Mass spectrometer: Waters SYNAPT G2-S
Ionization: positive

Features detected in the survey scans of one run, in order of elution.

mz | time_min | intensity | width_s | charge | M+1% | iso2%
191.932 | 13.89 | 6.4e2 | 39 | - | - | -
260.861 | 13.89 | 6.3e2 | 20 | - | - | -
322.890 | 13.89 | 6.0e2 | 39 | - | - | -
219.898 | 13.89 | 5.8e2 | 32 | - | - | -
102.013 | 13.89 | 5.3e2 | 63 | - | - | -
188.937 | 13.89 | 4.9e2 | 51 | - | - | -
196.411 | 13.89 | 4.7e2 | 20 | - | - | -
219.935 | 13.89 | 3.3e2 | 52 | - | - | -
240.392 | 13.89 | 3.3e2 | 24 | - | - | -
156.966 | 13.89 | 3.1e2 | 31 | - | - | -
210.933 | 13.89 | 3.0e2 | 59 | - | - | -
363.789 | 13.89 | 2.9e2 | 16 | - | - | -
248.358 | 13.89 | 2.8e2 | 23 | - | - | -
165.922 | 13.89 | 2.4e2 | 39 | - | - | -
425.783 | 13.89 | 2.4e2 | 28 | - | - | -
181.933 | 13.95 | 1.5e3 | 63 | - | - | -
307.859 | 13.95 | 1.3e3 | 47 | - | - | -
276.884 | 13.95 | 9.1e2 | 39 | - | - | -
169.933 | 13.95 | 5.8e2 | 52 | - | - | -
216.932 | 13.95 | 5.3e2 | 20 | - | - | -
367.827 | 13.95 | 5.2e2 | 24 | - | - | -
293.854 | 13.95 | 4.4e2 | 28 | - | - | -
278.340 | 13.95 | 3.9e2 | 20 | - | - | -
255.941 | 13.95 | 3.9e2 | 31 | - | - | -
174.877 | 13.95 | 3.5e2 | 28 | - | - | -
265.865 | 13.95 | 3.4e2 | 28 | - | - | -
250.954 | 13.95 | 3.4e2 | 67 | - | - | -
408.788 | 13.95 | 3.3e2 | 35 | - | - | -
409.760 | 13.95 | 3.2e2 | 20 | - | - | -
259.892 | 13.95 | 2.1e2 | 23 | - | - | -
114.959 | 13.95 | 2.0e2 | 28 | - | - | -
116.927 | 13.95 | 1.7e2 | 24 | - | - | -
378.785 | 13.95 | 1.6e2 | 16 | - | - | -
222.959 | 14.03 | 5.1e2 | 43 | - | - | -
266.914 | 14.03 | 4.1e2 | 32 | - | - | -
296.901 | 14.03 | 3.7e2 | 20 | - | - | -
193.947 | 14.03 | 3.0e2 | 16 | - | - | -
445.803 | 14.03 | 2.3e2 | 44 | - | - | -
412.758 | 14.03 | 2.1e2 | 21 | - | - | -
425.790 | 14.03 | 2.1e2 | 32 | - | - | -
290.855 | 14.03 | 1.9e2 | 20 | - | - | -
326.864 | 14.03 | 1.6e2 | 24 | - | - | -
162.937 | 14.03 | 1.5e2 | 36 | - | - | -
197.909 | 14.08 | 9.3e2 | 39 | - | - | -
131.964 | 14.08 | 5.3e2 | 32 | - | - | -
325.870 | 14.08 | 3.1e2 | 43 | - | - | -
110.961 | 14.08 | 2.9e2 | 52 | - | - | -
128.972 | 14.08 | 2.8e2 | 51 | - | - | -
206.948 | 14.08 | 2.5e2 | 47 | - | - | -
183.925 | 14.08 | 2.1e2 | 44 | - | - | -
464.742 | 14.08 | 1.5e2 | 20 | - | - | -
451.785 | 14.08 | 1.4e2 | 44 | - | - | -
169.907 | 14.16 | 3.8e2 | 31 | - | - | -
317.853 | 14.16 | 2.1e2 | 44 | - | - | -
479.739 | 14.16 | 1.5e2 | 36 | - | - | -
192.926 | 14.22 | 4.0e2 | 36 | - | - | -
207.110 | 14.22 | 1.9e2 | 39 | - | - | -
135.994 | 14.28 | 5.5e2 | 28 | - | - | -
386.834 | 14.28 | 1.2e2 | 32 | - | - | -
325.862 | 14.35 | 2.8e2 | 24 | - | - | -
139.965 | 14.35 | 2.1e2 | 21 | - | - | -
407.785 | 14.35 | 1.2e2 | 36 | - | - | -
234.865 | 14.41 | 2.5e2 | 28 | - | - | -
339.830 | 14.41 | 1.7e2 | 60 | - | - | -
258.864 | 14.41 | 1.6e2 | 28 | - | - | -
207.985 | 14.41 | 1.1e2 | 28 | - | - | -
247.885 | 14.49 | 5.2e2 | 23 | - | - | -
197.916 | 14.49 | 2.7e2 | 31 | - | - | -
211.926 | 14.49 | 2.0e2 | 36 | - | - | -
227.948 | 14.49 | 1.4e2 | 20 | - | - | -
193.907 | 14.49 | 1.4e2 | 42 | - | - | -
101.964 | 14.54 | 1.9e2 | 28 | - | - | -
303.075 | 14.62 | 2.6e2 | 51 | - | - | -
